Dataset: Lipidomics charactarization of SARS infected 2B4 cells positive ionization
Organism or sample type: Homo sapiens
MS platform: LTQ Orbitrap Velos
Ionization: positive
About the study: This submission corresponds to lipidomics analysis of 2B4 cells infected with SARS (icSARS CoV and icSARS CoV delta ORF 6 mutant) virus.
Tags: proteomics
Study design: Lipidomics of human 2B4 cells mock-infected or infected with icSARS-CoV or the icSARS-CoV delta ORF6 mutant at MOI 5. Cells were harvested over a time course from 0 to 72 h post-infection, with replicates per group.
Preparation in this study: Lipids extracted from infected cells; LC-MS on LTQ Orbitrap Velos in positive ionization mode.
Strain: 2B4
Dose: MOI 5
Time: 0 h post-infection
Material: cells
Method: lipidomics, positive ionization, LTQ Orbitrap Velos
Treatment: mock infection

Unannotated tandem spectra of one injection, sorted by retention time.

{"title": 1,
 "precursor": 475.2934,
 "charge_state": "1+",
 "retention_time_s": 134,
 "msms": {"363.1517": 87, "377.3438": 32, "415.2500": 47, "416.2420": 235, "419.2209": 999, "431.2467": 49, "440.1443": 32, "445.2417": 22, "452.7349": 30, "457.1893": 151, "458.1462": 100, "459.1506": 31, "466.0526": 25, "467.0989": 48}}

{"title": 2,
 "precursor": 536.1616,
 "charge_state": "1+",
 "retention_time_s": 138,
 "msms": {"149.0435": 418, "167.0540": 133, "221.0825": 102, "223.0618": 96, "225.0413": 33, "239.0927": 64, "281.0488": 648, "299.0592": 999, "326.9633": 26, "341.0145": 75, "344.9732": 267, "359.0255": 169, "415.0328": 364, "520.9138": 116}}

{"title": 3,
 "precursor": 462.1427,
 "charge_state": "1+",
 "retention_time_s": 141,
 "msms": {"140.9502": 13, "402.0030": 58, "405.0937": 14, "416.1349": 32, "418.2374": 74, "426.2304": 23, "427.1861": 21, "431.2854": 17, "443.3140": 45, "444.1843": 311, "445.1455": 999, "446.0579": 22, "453.0328": 44, "453.9928": 21}}

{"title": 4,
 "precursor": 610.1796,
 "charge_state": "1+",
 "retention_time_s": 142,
 "msms": {"91.0568": 35, "149.0435": 144, "167.0538": 38, "221.0824": 268, "239.0930": 131, "281.0488": 108, "285.0072": 343, "299.0594": 215, "344.9732": 52, "355.0666": 999, "400.9806": 97, "415.0315": 91, "418.9923": 77, "425.3214": 45}}

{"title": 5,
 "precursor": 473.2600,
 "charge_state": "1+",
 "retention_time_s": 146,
 "msms": {"397.3669": 115, "413.0876": 423, "415.0534": 100, "416.2279": 135, "417.3220": 197, "428.3425": 102, "429.4258": 273, "431.2221": 374, "437.3582": 139, "450.2479": 96, "455.1740": 999, "456.1490": 284, "464.1954": 192, "464.9398": 207}}

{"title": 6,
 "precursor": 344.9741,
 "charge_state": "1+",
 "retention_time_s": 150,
 "msms": {"233.1652": 30, "245.1752": 22, "271.1466": 22, "285.2169": 19, "302.1176": 28, "309.2024": 46, "313.2663": 24, "314.9885": 31, "317.0870": 19, "326.1505": 127, "327.1102": 999, "328.2065": 80, "328.9224": 94, "336.3607": 67}}

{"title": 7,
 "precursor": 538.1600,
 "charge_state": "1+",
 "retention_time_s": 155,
 "msms": {"149.0435": 663, "167.0541": 210, "281.0492": 511, "282.0488": 204, "283.0463": 573, "299.0591": 884, "300.0599": 376, "301.0565": 999, "346.9714": 286, "417.0308": 587, "460.9481": 210, "502.0522": 208, "521.9144": 363, "522.9138": 333}}

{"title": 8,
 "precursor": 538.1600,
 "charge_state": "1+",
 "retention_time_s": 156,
 "msms": {"281.0432": 71, "281.9725": 43, "282.9814": 98, "298.9566": 17, "339.2782": 23, "353.2392": 30, "433.2939": 49, "505.0450": 378, "519.4323": 58, "520.1914": 279, "521.1091": 999, "522.1448": 25, "522.9930": 25, "529.3392": 18}}

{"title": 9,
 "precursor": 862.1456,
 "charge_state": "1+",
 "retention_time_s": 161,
 "msms": {"676.2538": 114, "677.6080": 90, "774.6110": 73, "784.2446": 56, "800.5034": 91, "809.2010": 166, "818.5159": 58, "827.2386": 583, "840.2084": 80, "843.7557": 163, "844.4997": 423, "845.3083": 999, "845.9684": 86, "855.8252": 58}}

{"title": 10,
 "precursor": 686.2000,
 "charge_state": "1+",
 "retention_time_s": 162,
 "msms": {"342.9734": 117, "355.0784": 116, "356.2346": 68, "357.1017": 152, "429.1493": 334, "430.1432": 298, "431.0506": 999, "588.4384": 129, "642.2837": 115, "651.3705": 67, "668.3323": 377, "669.2936": 222, "674.4223": 373, "677.0272": 68}}

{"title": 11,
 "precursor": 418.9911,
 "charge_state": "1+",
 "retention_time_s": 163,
 "msms": {"100.0535": 17, "109.0331": 21, "111.0362": 20, "113.8534": 18, "124.0383": 60, "200.1581": 19, "201.1104": 26, "265.2552": 28, "279.0264": 120, "297.0368": 999, "315.0472": 518, "319.2566": 18, "379.7483": 22, "401.0697": 29}}

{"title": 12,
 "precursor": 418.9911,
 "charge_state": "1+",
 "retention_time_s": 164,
 "msms": {"127.1538": 106, "265.1802": 91, "275.1433": 200, "293.1844": 87, "297.0635": 156, "359.2299": 51, "363.1386": 412, "375.1299": 72, "391.1969": 48, "400.3135": 152, "401.1138": 999, "402.1865": 580, "402.9489": 44, "410.4659": 73}}

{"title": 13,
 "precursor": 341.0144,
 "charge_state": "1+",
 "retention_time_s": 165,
 "msms": {"97.0863": 52, "199.1748": 34, "249.2653": 34, "267.2827": 63, "277.0744": 48, "281.1741": 50, "285.1779": 74, "297.1490": 32, "305.2193": 86, "322.2034": 151, "323.1092": 999, "324.1082": 59, "325.0096": 45, "326.0474": 75}}

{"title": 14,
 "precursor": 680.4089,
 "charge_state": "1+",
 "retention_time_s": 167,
 "msms": {"309.2983": 36, "341.9824": 25, "413.1020": 33, "481.3521": 63, "495.4586": 275, "518.1713": 32, "550.5267": 35, "564.3857": 33, "636.4910": 54, "637.6460": 25, "654.5107": 24, "662.4162": 999, "663.1999": 534, "671.9455": 90}}

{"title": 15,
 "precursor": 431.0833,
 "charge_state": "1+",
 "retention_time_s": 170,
 "msms": {"208.9103": 70, "210.9550": 19, "311.3245": 36, "318.8818": 377, "320.8873": 713, "321.7653": 28, "340.9896": 42, "341.9925": 59, "342.9857": 277, "412.3546": 39, "413.1114": 999, "414.1282": 126, "421.6600": 19, "422.4695": 22}}

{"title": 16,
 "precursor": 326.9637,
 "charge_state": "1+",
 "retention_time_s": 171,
 "msms": {"133.1006": 35, "175.0131": 95, "177.1303": 31, "250.9620": 999, "251.9383": 25, "267.1917": 33, "271.2648": 27, "280.8621": 18, "282.9706": 42, "297.0451": 28, "308.1980": 50, "309.1360": 211, "310.1726": 35, "326.9602": 114}}

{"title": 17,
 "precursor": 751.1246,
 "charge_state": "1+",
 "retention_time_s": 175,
 "msms": {"499.3395": 18, "619.3389": 34, "653.6006": 98, "688.2218": 24, "691.3867": 22, "694.0312": 20, "699.5647": 27, "715.2377": 42, "716.1294": 725, "723.3193": 37, "730.4926": 22, "732.3727": 113, "733.9794": 999, "734.7507": 49}}

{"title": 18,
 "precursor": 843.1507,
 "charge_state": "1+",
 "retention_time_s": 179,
 "msms": {"411.0576": 762, "412.0416": 999, "790.1074": 11, "808.1117": 359}}

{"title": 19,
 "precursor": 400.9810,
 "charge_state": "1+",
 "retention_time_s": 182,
 "msms": {"201.1021": 483, "255.1404": 148, "299.2066": 94, "300.0985": 214, "301.2100": 108, "311.1915": 152, "329.1796": 586, "339.1649": 68, "357.2070": 123, "365.3971": 77, "382.2015": 74, "383.2574": 999, "384.2573": 197, "385.9721": 286}}

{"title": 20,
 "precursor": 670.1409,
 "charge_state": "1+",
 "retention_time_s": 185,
 "msms": {"485.4212": 65, "532.7476": 70, "571.6331": 46, "572.7376": 45, "613.2128": 50, "624.4417": 50, "626.4034": 50, "635.5041": 47, "651.4095": 77, "652.3526": 255, "653.2214": 999, "654.6528": 46, "661.2289": 98, "662.0796": 48}}

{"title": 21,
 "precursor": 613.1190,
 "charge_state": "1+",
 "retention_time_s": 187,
 "msms": {"201.1426": 139, "355.1162": 251, "356.0607": 638, "357.0183": 796, "358.0390": 999, "515.3303": 105, "553.2993": 100, "577.2433": 115, "578.2970": 102, "580.0230": 102, "594.6168": 243, "595.3405": 584, "596.1625": 314, "596.9637": 174}}

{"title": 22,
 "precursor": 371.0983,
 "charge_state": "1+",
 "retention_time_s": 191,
 "msms": {"91.0569": 120, "111.0430": 47, "129.0546": 29, "133.0854": 28, "149.0436": 38, "266.9966": 38, "268.2617": 29, "268.9762": 68, "281.0501": 27, "285.0076": 999, "299.0604": 43, "353.0885": 24, "355.0665": 371, "371.0950": 94}}

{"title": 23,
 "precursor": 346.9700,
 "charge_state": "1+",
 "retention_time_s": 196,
 "msms": {"103.8499": 25, "108.0435": 999, "109.0473": 39, "167.0226": 35, "239.0777": 71, "254.0423": 62, "259.1752": 28, "269.9774": 54, "271.9552": 43, "292.9574": 25, "302.2782": 31, "311.0392": 68, "329.0490": 305, "346.9713": 37}}

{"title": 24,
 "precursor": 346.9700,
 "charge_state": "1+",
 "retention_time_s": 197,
 "msms": {"108.0449": 142, "239.0988": 37, "287.2615": 24, "290.1649": 25, "301.2367": 80, "303.2816": 43, "311.3066": 34, "318.2781": 24, "319.1241": 32, "324.0040": 36, "329.0733": 999, "330.0729": 65, "331.1077": 34, "338.3551": 69}}

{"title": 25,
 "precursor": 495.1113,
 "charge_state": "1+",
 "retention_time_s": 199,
 "msms": {"155.0815": 142, "377.1976": 217, "432.3465": 113, "435.1424": 251, "439.1770": 204, "442.8336": 112, "453.2032": 216, "467.2660": 139, "472.9153": 114, "476.5025": 508, "477.3232": 999, "478.2898": 297, "485.4772": 267, "486.4858": 436}}

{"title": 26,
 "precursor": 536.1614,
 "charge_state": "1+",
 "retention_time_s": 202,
 "msms": {"149.0437": 438, "167.0542": 152, "221.0827": 99, "223.0619": 86, "225.0410": 26, "239.0928": 56, "281.0491": 621, "299.0595": 999, "326.9626": 35, "341.0157": 75, "344.9736": 247, "359.0258": 150, "415.0333": 349, "520.9139": 71}}

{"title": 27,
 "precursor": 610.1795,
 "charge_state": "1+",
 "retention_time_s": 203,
 "msms": {"91.0567": 157, "149.0435": 358, "167.0541": 97, "221.0824": 453, "225.0403": 59, "239.0928": 263, "268.9759": 89, "281.0489": 267, "285.0073": 999, "299.0592": 425, "344.9732": 147, "355.0666": 800, "400.9811": 207, "418.9920": 159}}

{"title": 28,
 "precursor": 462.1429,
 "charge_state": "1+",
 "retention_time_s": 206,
 "msms": {"326.1137": 18, "377.0567": 18, "416.2390": 20, "418.3164": 29, "426.5149": 20, "427.3891": 32, "429.2939": 19, "434.2513": 18, "444.0600": 186, "445.0997": 999, "445.9986": 30, "446.9103": 29, "452.6711": 36, "453.4253": 72}}

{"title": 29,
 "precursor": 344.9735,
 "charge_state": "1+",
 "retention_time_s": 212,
 "msms": {"245.1212": 11, "285.0629": 18, "289.1401": 14, "299.1880": 25, "309.0955": 22, "313.2562": 22, "315.0233": 40, "317.1468": 31, "323.2420": 11, "326.1920": 114, "327.0998": 999, "328.0931": 73, "328.9536": 167, "336.2691": 18}}

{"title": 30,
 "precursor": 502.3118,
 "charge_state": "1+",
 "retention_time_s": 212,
 "msms": {"119.0842": 432, "121.0275": 999, "140.1202": 244, "164.1919": 217, "165.9048": 224, "188.8507": 235, "275.9990": 231, "300.7938": 240, "361.2676": 540, "362.7187": 281, "381.6883": 260, "395.0635": 448, "409.1035": 435, "485.1176": 599}}

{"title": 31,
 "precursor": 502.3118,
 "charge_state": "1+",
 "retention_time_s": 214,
 "msms": {"281.0617": 108, "361.3309": 571, "402.6722": 74, "415.1896": 207, "458.2269": 103, "459.0917": 93, "465.9669": 90, "467.2292": 91, "479.3458": 58, "484.2522": 999, "485.3303": 717, "488.2505": 62, "493.0696": 101, "493.8415": 156}}

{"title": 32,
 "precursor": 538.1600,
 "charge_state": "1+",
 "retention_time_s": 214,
 "msms": {"149.0435": 904, "151.0402": 218, "167.0541": 270, "281.0490": 591, "282.0488": 227, "283.0459": 622, "299.0590": 884, "300.0595": 390, "301.0562": 999, "344.9727": 192, "346.9709": 474, "460.9463": 350, "521.9128": 436, "522.9114": 397}}

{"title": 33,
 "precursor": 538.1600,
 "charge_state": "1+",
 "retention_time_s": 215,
 "msms": {"280.9811": 71, "282.0591": 44, "283.0018": 100, "353.2856": 10, "433.2310": 18, "505.0928": 310, "519.3118": 16, "520.1668": 118, "521.1292": 999, "521.9646": 21, "522.8514": 15, "529.1959": 15}}

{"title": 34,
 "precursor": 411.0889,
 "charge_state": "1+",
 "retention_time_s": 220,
 "msms": {"207.0787": 78, "274.9329": 712, "297.2936": 87, "299.3371": 81, "327.2327": 72, "351.0704": 195, "355.3278": 112, "365.3659": 89, "367.3091": 110, "369.1892": 851, "375.0600": 153, "383.3253": 84, "393.2155": 999, "394.2007": 373}}

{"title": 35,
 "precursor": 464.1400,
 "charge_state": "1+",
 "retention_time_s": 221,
 "msms": {"105.9465": 115, "121.9763": 96, "122.9682": 105, "128.9530": 157, "178.9268": 123, "184.9411": 95, "201.9557": 93, "298.2490": 105, "321.2733": 101, "343.0200": 125, "372.3874": 96, "404.9373": 999, "446.0029": 366, "449.3817": 121}}

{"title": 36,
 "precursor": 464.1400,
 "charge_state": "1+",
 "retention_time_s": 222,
 "msms": {"369.7961": 41, "378.8990": 40, "404.1790": 67, "420.2049": 93, "428.2114": 76, "429.1987": 95, "434.2346": 31, "441.9531": 72, "446.0951": 772, "447.1386": 999, "453.3987": 86, "454.6838": 142, "455.5149": 74, "458.3585": 64}}

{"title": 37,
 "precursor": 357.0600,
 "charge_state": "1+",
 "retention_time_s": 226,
 "msms": {"91.0567": 136, "93.0541": 22, "102.8970": 19, "108.0433": 40, "128.9530": 33, "144.9258": 32, "164.9192": 46, "263.0109": 40, "268.9941": 42, "270.9732": 67, "285.0072": 201, "286.0076": 168, "287.0042": 999, "357.0639": 884}}

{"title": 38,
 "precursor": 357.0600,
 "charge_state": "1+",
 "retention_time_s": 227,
 "msms": {"115.0237": 109, "245.1618": 326, "263.0589": 99, "267.0427": 242, "268.1352": 132, "268.9656": 935, "271.0302": 125, "298.8882": 103, "321.0693": 190, "339.1360": 999, "340.2387": 212, "341.0741": 223, "348.1629": 104, "348.7928": 108}}

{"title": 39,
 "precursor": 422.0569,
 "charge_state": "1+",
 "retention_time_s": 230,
 "msms": {"282.1040": 19, "286.9422": 20, "338.0052": 17, "359.2375": 21, "377.7033": 26, "378.3664": 24, "381.0417": 25, "386.0311": 151, "387.2559": 26, "392.1513": 16, "404.0523": 999, "405.1461": 92, "412.5050": 16, "413.4756": 105}}

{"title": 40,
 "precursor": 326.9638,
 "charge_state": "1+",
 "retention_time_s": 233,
 "msms": {"98.9835": 310, "133.0849": 999, "136.0606": 84, "151.0953": 11, "174.9908": 81, "177.1105": 148, "195.1208": 15, "233.0341": 25, "239.1475": 25, "283.1726": 31, "285.0062": 16, "308.0608": 19, "311.9371": 16, "326.9608": 861}}

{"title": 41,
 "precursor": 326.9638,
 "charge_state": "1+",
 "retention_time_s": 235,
 "msms": {"89.0816": 272, "133.0670": 999, "174.9583": 49, "177.0287": 597, "195.1615": 24, "221.0968": 399, "239.1165": 278, "250.9758": 447, "265.1163": 111, "283.1532": 238, "308.1643": 48, "309.1517": 330, "310.1256": 20, "318.2993": 20}}

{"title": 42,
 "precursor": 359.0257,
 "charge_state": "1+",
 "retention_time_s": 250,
 "msms": {"103.0743": 27, "108.0436": 191, "118.8967": 22, "136.0379": 232, "147.1793": 23, "151.0714": 135, "151.8139": 22, "164.9190": 39, "224.0684": 156, "238.0480": 999, "287.0045": 41, "288.0016": 26, "289.0050": 50, "327.7050": 22}}

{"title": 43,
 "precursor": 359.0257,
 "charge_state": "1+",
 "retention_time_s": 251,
 "msms": {"222.9705": 96, "224.0084": 189, "238.0341": 626, "266.7267": 54, "271.0883": 73, "286.9996": 61, "313.2699": 89, "315.1427": 68, "327.0589": 80, "329.2450": 238, "340.4152": 152, "341.1675": 999, "342.1707": 890, "349.7358": 107}}

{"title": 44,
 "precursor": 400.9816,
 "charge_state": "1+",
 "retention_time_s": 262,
 "msms": {"201.0877": 376, "255.1972": 152, "299.2504": 160, "300.2225": 377, "301.2085": 176, "311.2245": 122, "329.2261": 330, "341.1879": 402, "371.1936": 752, "382.2285": 158, "383.2520": 999, "384.2034": 285, "386.0438": 290, "392.6832": 318}}

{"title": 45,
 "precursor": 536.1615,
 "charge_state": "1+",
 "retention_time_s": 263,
 "msms": {"149.0436": 439, "167.0540": 144, "221.0824": 110, "223.0618": 97, "225.0408": 30, "239.0926": 58, "281.0489": 652, "299.0593": 999, "326.9625": 31, "341.0149": 69, "344.9732": 257, "359.0254": 145, "415.0328": 364, "520.9131": 43}}

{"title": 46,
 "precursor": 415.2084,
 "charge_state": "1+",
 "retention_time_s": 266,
 "msms": {"91.1011": 29, "119.0464": 999, "126.9924": 71, "133.0433": 75, "247.0553": 44, "277.0547": 53, "279.1835": 45, "280.1364": 52, "295.0833": 247, "327.1297": 30, "371.0933": 24, "397.1913": 152, "398.2526": 50, "406.3917": 46}}

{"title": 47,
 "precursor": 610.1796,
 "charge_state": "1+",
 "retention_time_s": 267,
 "msms": {"91.0566": 155, "149.0435": 330, "167.0539": 111, "221.0824": 505, "225.0413": 65, "239.0927": 264, "268.9760": 73, "281.0487": 255, "285.0072": 999, "299.0592": 406, "344.9737": 144, "355.0666": 805, "400.9811": 175, "418.9910": 163}}

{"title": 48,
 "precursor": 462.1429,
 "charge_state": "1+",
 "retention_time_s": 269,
 "msms": {"239.1393": 16, "267.2211": 16, "361.2128": 16, "402.3207": 35, "403.2522": 19, "410.8032": 18, "418.1961": 22, "420.3022": 20, "427.2000": 45, "429.9029": 23, "432.2328": 23, "444.0847": 300, "445.1141": 999, "448.4014": 20}}

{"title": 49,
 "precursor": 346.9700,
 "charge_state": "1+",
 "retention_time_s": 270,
 "msms": {"106.0860": 45, "108.0435": 999, "109.0470": 56, "139.0714": 92, "151.0715": 85, "201.2163": 32, "239.0785": 94, "254.0425": 77, "269.9756": 110, "271.9551": 34, "277.0014": 32, "311.0386": 84, "329.0482": 377, "346.9722": 44}}

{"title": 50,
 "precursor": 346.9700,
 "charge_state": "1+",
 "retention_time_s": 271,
 "msms": {"108.0806": 110, "151.1579": 40, "219.2134": 48, "239.1794": 41, "263.2230": 51, "273.3257": 45, "287.1479": 42, "303.0065": 58, "305.1232": 41, "317.1297": 41, "328.3437": 91, "329.0399": 999, "330.1981": 130, "331.0656": 37}}

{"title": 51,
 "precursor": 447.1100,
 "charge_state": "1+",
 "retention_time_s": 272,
 "msms": {"119.1321": 20, "174.8817": 81, "289.1842": 23, "342.9812": 41, "387.1902": 19, "403.2600": 32, "417.1395": 105, "428.4297": 21, "429.1770": 187, "430.2779": 114, "431.0823": 999, "432.2287": 21, "437.9524": 71, "438.9019": 30}}

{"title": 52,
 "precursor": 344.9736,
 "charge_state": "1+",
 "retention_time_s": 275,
 "msms": {"213.1730": 23, "273.0474": 19, "285.1335": 24, "299.1733": 27, "300.2845": 17, "301.0927": 24, "302.1276": 20, "313.3674": 33, "315.1960": 28, "326.2631": 204, "327.1181": 999, "328.1800": 271, "329.0091": 161, "336.1397": 48}}

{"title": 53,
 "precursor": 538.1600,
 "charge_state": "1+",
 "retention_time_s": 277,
 "msms": {"149.0435": 918, "167.0540": 265, "281.0486": 566, "282.0488": 243, "283.0455": 624, "299.0591": 899, "300.0591": 431, "301.0561": 999, "344.9728": 206, "346.9707": 435, "361.0224": 186, "460.9473": 253, "521.9123": 316, "522.9117": 251}}

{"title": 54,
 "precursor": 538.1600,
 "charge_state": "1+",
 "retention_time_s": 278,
 "msms": {"281.0127": 71, "282.0039": 40, "283.0133": 106, "353.2863": 26, "433.2106": 30, "504.0827": 10, "505.1198": 306, "516.4080": 10, "519.3395": 22, "520.2501": 150, "521.1296": 999, "522.1968": 17, "528.6559": 11, "529.5082": 20}}

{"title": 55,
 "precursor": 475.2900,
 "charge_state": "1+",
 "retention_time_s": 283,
 "msms": {"363.1582": 99, "405.1238": 16, "415.2528": 37, "416.1736": 67, "419.2052": 999, "431.2572": 24, "439.2825": 33, "445.2446": 83, "447.2426": 17, "453.3730": 18, "457.2301": 263, "458.1938": 101, "466.1411": 38, "466.9941": 33}}

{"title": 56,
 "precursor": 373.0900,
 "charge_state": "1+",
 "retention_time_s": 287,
 "msms": {"187.1161": 30, "227.0804": 24, "311.0597": 13, "313.0673": 51, "327.1902": 26, "329.1906": 21, "337.3033": 21, "343.2301": 38, "345.2256": 16, "354.3430": 24, "355.1785": 192, "356.1535": 172, "357.0440": 999, "364.1488": 20}}

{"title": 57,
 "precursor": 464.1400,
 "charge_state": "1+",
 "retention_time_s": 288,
 "msms": {"180.8930": 505, "191.1510": 153, "230.9391": 181, "261.8633": 146, "272.8515": 148, "322.8217": 722, "397.0576": 139, "404.9363": 999, "406.9031": 167, "417.9822": 160, "422.9477": 264, "433.3004": 183}}

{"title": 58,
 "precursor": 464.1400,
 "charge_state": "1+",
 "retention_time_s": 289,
 "msms": {"196.9878": 42, "371.9482": 43, "404.1546": 103, "420.7588": 46, "421.8258": 52, "429.1763": 168, "433.3536": 52, "434.1680": 42, "446.1249": 938, "447.1384": 999, "455.1314": 85, "456.0443": 46, "458.2243": 56, "459.0255": 36}}

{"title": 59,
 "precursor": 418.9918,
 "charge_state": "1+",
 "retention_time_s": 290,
 "msms": {"127.0806": 138, "251.1871": 47, "265.1919": 100, "275.0806": 163, "293.1151": 120, "306.9175": 51, "363.1375": 564, "376.9539": 59, "389.1960": 287, "400.2946": 137, "401.1931": 999, "402.2021": 389, "403.0393": 138, "410.0433": 150}}

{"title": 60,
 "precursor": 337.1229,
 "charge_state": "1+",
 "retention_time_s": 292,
 "msms": {"249.2060": 99, "261.3188": 60, "267.1862": 70, "277.1954": 88, "293.1651": 102, "295.0886": 87, "301.2302": 107, "305.2796": 102, "307.1650": 62, "309.2252": 108, "315.2940": 56, "318.2601": 96, "319.1910": 999, "320.1922": 308}}

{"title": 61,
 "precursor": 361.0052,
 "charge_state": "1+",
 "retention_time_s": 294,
 "msms": {"269.1729": 41, "289.0827": 32, "301.2024": 68, "315.1843": 76, "317.2121": 74, "319.1631": 37, "325.3023": 133, "326.9396": 522, "329.0640": 50, "331.1668": 95, "342.9973": 999, "344.0710": 84, "345.0291": 51, "346.8062": 54}}

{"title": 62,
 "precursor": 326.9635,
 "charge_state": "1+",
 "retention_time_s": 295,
 "msms": {"98.9834": 302, "133.0485": 22, "133.0849": 215, "153.0686": 17, "168.0052": 38, "174.9910": 82, "177.1116": 20, "221.1006": 34, "233.0337": 31, "285.0079": 19, "308.0596": 30, "310.1518": 15, "311.9378": 21, "326.9609": 999}}

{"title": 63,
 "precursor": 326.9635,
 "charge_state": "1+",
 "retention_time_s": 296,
 "msms": {"89.0956": 78, "133.0322": 247, "174.9522": 64, "177.1339": 147, "221.0860": 175, "239.0886": 76, "250.9791": 999, "253.2168": 43, "267.1990": 34, "283.2250": 50, "308.2033": 93, "309.1451": 712, "310.1018": 120, "318.1107": 35}}

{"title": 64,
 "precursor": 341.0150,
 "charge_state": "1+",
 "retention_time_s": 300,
 "msms": {"235.1360": 98, "265.1457": 81, "276.8052": 229, "281.2489": 93, "285.2743": 101, "295.1414": 131, "297.1416": 87, "305.1733": 73, "322.1858": 228, "323.2363": 999, "324.1427": 143, "325.0727": 144, "326.0482": 156, "331.1974": 299}}

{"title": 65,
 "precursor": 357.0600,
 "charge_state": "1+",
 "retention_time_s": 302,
 "msms": {"91.0567": 155, "105.0035": 25, "108.0437": 110, "109.0467": 26, "263.0143": 40, "268.9938": 58, "270.9752": 58, "285.0074": 245, "286.0073": 173, "287.0043": 999, "305.8800": 23, "319.1420": 24, "332.9327": 38, "357.0641": 788}}

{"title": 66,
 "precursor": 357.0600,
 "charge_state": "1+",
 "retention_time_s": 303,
 "msms": {"115.0701": 90, "245.2707": 173, "263.0423": 74, "267.2285": 177, "268.9427": 490, "281.2664": 84, "300.1395": 75, "311.2336": 125, "312.1356": 74, "321.2171": 141, "327.0475": 117, "339.1544": 999, "340.1266": 426, "341.0885": 152}}

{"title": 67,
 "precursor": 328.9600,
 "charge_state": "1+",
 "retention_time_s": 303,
 "msms": {"96.9944": 131, "97.1006": 49, "98.9835": 999, "149.0615": 71, "151.0718": 85, "174.9911": 140, "175.0761": 42, "176.9878": 61, "268.9762": 437, "269.9764": 153, "294.9935": 39, "310.0386": 303, "311.0403": 104, "328.9611": 772}}

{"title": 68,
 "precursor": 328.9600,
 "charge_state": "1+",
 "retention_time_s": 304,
 "msms": {"175.0045": 65, "177.0597": 44, "229.1315": 43, "237.2204": 33, "250.9170": 459, "252.2531": 63, "252.9647": 999, "269.2423": 37, "283.1681": 67, "293.1825": 31, "299.1275": 31, "310.1191": 94, "311.1583": 777, "312.1416": 89}}

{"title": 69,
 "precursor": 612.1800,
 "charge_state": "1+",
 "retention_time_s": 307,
 "msms": {"149.0435": 198, "221.0821": 274, "239.0929": 128, "281.0484": 102, "285.0072": 284, "287.0038": 282, "299.0591": 123, "301.0562": 146, "306.8479": 154, "355.0664": 660, "356.0671": 358, "357.0642": 999, "402.9788": 99, "417.0311": 109}}

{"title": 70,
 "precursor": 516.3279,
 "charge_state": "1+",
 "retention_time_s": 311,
 "msms": {"263.8906": 209, "281.9008": 209, "339.8656": 33, "357.8765": 359, "375.8865": 999, "380.8792": 70, "393.8971": 126, "398.8654": 34, "399.8517": 38, "451.8623": 32, "469.8728": 164, "474.8657": 37, "487.8827": 30, "493.8387": 34}}

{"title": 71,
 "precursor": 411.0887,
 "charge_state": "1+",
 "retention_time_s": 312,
 "msms": {"158.9628": 158, "187.9444": 361, "205.9549": 990, "270.9180": 174, "293.9337": 819, "296.9967": 257, "315.0049": 389, "317.8564": 999, "327.0767": 402, "353.9058": 223, "364.9070": 204, "369.1243": 178, "394.0810": 142, "394.8087": 177}}

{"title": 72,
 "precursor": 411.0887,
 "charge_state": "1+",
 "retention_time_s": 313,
 "msms": {"297.0527": 548, "297.9520": 76, "317.0218": 382, "317.9356": 108, "351.0540": 282, "365.1320": 79, "367.3855": 113, "369.0786": 289, "369.9883": 757, "381.1619": 159, "382.9318": 139, "387.9408": 84, "393.1128": 693, "393.9353": 999}}

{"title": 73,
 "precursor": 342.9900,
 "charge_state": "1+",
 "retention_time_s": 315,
 "msms": {"240.2117": 79, "243.0503": 44, "248.8376": 999, "249.8307": 82, "266.9227": 78, "271.1104": 48, "272.1399": 138, "273.1376": 83, "307.2140": 34, "313.0374": 103, "324.1926": 35, "325.1169": 286, "325.9349": 203, "326.8980": 368}}

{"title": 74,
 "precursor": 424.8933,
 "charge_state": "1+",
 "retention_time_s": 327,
 "msms": {"158.9054": 999, "310.2739": 20, "311.0837": 74, "330.9964": 82, "365.0850": 17, "379.2388": 18, "384.0049": 60, "388.1038": 27, "389.1029": 42, "395.2025": 18, "406.1033": 133, "407.1011": 212, "408.0269": 54, "415.7305": 20}}

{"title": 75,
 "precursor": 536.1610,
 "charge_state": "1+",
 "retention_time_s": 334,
 "msms": {"149.0435": 447, "167.0540": 145, "221.0823": 104, "223.0619": 89, "239.0926": 50, "281.0488": 642, "299.0592": 999, "324.8843": 52, "341.0147": 82, "344.9733": 255, "359.0255": 162, "395.8541": 108, "415.0327": 340, "520.9130": 51}}

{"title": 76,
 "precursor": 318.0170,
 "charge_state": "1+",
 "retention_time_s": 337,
 "msms": {"106.0853": 154, "151.0713": 999, "180.0093": 80, "204.0319": 64, "222.0394": 95, "224.0337": 74, "234.0940": 48, "260.1609": 47, "275.8141": 60, "300.2502": 368, "314.6728": 57}}

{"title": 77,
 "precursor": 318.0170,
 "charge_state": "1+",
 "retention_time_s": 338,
 "msms": {"151.0927": 138, "201.1377": 41, "202.2220": 37, "204.0749": 49, "241.1152": 30, "258.1852": 54, "268.8379": 32, "270.2019": 39, "274.2408": 49, "276.9092": 46, "283.2257": 130, "290.1571": 57, "300.1277": 999, "301.1641": 187}}

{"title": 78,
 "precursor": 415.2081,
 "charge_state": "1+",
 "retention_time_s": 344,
 "msms": {"91.0520": 26, "119.0147": 999, "126.9762": 76, "132.9951": 60, "247.0638": 22, "259.1138": 21, "277.1435": 95, "279.0684": 39, "295.0667": 297, "326.9874": 28, "373.8831": 20, "397.1502": 152, "398.0386": 87, "405.9966": 34}}

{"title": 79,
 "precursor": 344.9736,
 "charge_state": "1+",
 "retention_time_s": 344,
 "msms": {"109.1003": 637, "137.0950": 110, "155.1053": 189, "156.8868": 162, "174.8972": 627, "192.9073": 120, "268.8831": 545, "269.9769": 161, "275.1171": 230, "286.8934": 739, "304.9041": 150, "326.0702": 228, "327.0702": 999, "344.9742": 158}}

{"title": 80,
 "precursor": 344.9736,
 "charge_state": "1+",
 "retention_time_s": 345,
 "msms": {"173.1350": 34, "231.0652": 28, "241.1999": 34, "245.1536": 27, "250.7930": 117, "275.2811": 36, "285.1584": 43, "299.1295": 32, "301.0548": 52, "315.1545": 30, "326.1098": 202, "327.0796": 999, "328.0680": 167, "328.9714": 125}}

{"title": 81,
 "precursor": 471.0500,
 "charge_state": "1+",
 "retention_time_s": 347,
 "msms": {"174.9681": 526, "192.9786": 263, "211.0040": 279, "222.9889": 643, "237.0195": 140, "240.9991": 806, "267.0298": 236, "279.0302": 140, "296.0323": 159, "325.0342": 131, "336.9805": 999, "337.0351": 132, "355.0443": 259, "357.0606": 373}}

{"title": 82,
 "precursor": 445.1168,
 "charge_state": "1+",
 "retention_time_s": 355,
 "msms": {"91.0570": 61, "149.0435": 283, "158.9626": 999, "167.0540": 95, "225.0407": 70, "251.9500": 70, "304.8660": 124, "324.9838": 78, "341.0144": 394, "345.9345": 72, "359.0254": 820, "380.8439": 86, "398.8525": 339, "404.9400": 108}}

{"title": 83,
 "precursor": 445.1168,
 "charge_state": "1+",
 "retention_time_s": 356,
 "msms": {"158.9029": 147, "331.1010": 17, "340.9424": 42, "350.9421": 44, "351.9156": 17, "371.1905": 28, "403.8403": 144, "404.9344": 25, "415.2495": 18, "421.8304": 18, "427.1494": 114, "428.0956": 69, "429.0800": 999, "436.7006": 31}}

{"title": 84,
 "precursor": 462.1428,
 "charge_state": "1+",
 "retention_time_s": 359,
 "msms": {"119.0841": 58, "348.0448": 97, "367.9100": 385, "386.0546": 81, "402.8902": 69, "420.9297": 254, "425.8597": 55, "427.2146": 122, "432.2801": 73, "438.8775": 36, "444.0769": 351, "445.0320": 999, "445.8770": 54, "453.1776": 80}}

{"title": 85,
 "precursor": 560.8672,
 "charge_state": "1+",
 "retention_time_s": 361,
 "msms": {"158.9034": 999, "424.9178": 177, "447.0433": 196, "466.7916": 115, "501.0381": 165, "517.2894": 97, "519.9644": 79, "530.1920": 103, "531.2717": 139, "542.5287": 465, "543.2661": 456, "543.9654": 331, "551.7407": 170, "552.5336": 152}}

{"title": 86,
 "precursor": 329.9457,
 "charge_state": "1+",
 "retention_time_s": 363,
 "msms": {"96.9943": 999, "97.1004": 404, "98.9836": 550, "147.0461": 283, "149.0615": 568, "163.0709": 737, "175.0774": 252, "256.0942": 926, "269.9746": 300, "294.9922": 405, "311.2325": 274, "311.9401": 469, "312.0167": 989, "312.1087": 293}}

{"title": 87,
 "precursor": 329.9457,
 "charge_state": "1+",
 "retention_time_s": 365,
 "msms": {"215.1451": 65, "252.1073": 39, "253.0601": 66, "254.0180": 66, "256.0813": 40, "271.1569": 41, "288.8294": 527, "294.2209": 49, "307.0357": 54, "311.1853": 426, "312.0457": 999, "313.0513": 247, "321.0331": 43, "321.7256": 58}}

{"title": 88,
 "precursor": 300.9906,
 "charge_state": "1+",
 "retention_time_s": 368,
 "msms": {"187.1089": 122, "195.1801": 161, "199.0921": 81, "203.1377": 179, "227.0839": 72, "241.1185": 92, "245.1876": 69, "254.9730": 134, "257.0862": 135, "265.1483": 78, "282.1630": 109, "283.0938": 999, "284.1031": 216, "291.8380": 94}}

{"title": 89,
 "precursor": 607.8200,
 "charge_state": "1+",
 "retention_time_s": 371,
 "msms": {"492.8866": 25, "493.9937": 55, "502.8384": 22, "513.8531": 18, "514.8831": 24, "563.1793": 30, "566.8943": 35, "572.2888": 22, "573.2974": 46, "586.1128": 22, "589.2907": 72, "590.7180": 999, "591.5126": 173, "598.9116": 53}}

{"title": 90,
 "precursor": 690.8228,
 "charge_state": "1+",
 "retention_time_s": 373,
 "msms": {"158.9475": 203, "445.4301": 106, "554.8819": 231, "577.0461": 514, "596.8127": 999, "625.9875": 167, "629.1971": 103, "646.1938": 124, "649.8338": 128, "672.5109": 596, "673.3287": 781, "674.2217": 119, "676.3058": 115, "681.6924": 142}}

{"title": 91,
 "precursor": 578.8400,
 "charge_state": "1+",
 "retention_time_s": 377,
 "msms": {"158.8963": 840, "465.0558": 400, "484.8962": 102, "533.4023": 103, "534.3914": 177, "535.2822": 138, "542.5496": 108, "549.3917": 211, "560.4169": 634, "561.2568": 999, "562.0174": 354, "563.0312": 139, "569.5610": 131, "570.3177": 176}}
